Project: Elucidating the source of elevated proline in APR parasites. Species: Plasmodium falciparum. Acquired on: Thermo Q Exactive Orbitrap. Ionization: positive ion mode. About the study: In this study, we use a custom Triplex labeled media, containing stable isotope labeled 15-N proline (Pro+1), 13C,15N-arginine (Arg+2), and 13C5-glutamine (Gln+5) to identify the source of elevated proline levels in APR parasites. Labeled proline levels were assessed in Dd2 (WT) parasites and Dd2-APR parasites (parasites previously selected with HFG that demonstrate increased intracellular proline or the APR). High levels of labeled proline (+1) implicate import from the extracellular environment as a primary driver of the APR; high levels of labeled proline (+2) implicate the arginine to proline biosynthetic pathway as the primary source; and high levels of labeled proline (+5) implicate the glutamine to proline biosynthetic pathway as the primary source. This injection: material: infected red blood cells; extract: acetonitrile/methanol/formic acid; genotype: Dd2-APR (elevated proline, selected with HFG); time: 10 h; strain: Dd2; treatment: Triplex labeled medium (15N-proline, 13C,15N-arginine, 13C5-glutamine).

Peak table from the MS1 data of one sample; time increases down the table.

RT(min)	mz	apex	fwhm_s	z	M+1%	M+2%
15.25	214.008	1.8e5	31	-	-	-
15.33	214.122	1.7e5	3	-	-	-
15.34	214.101	1.9e5	39	-	-	-
15.37	214.057	1.9e5	1	-	-	-
15.38	118.066	1.1e6	1	-	-	-
15.44	214.124	1.8e5	3	1	17	-
15.48	141.959	8.0e5	17	-	-	-
15.49	214.056	1.8e5	6	-	-	-
15.52	206.152	9.4e5	15	-	-	-
15.52	214.008	1.9e5	7	-	-	-
15.54	214.122	1.8e5	3	1	20	-
15.54	214.055	1.7e5	1	1	13	-
15.56	141.959	8.3e5	9	-	-	-
15.57	206.654	2.7e5	13	-	-	-
15.58	118.065	1.2e6	15	-	-	-
15.58	113.964	2.1e5	2	-	-	-
15.64	214.172	2.0e5	11	-	-	-
15.87	138.996	2.2e5	84	-	-	-
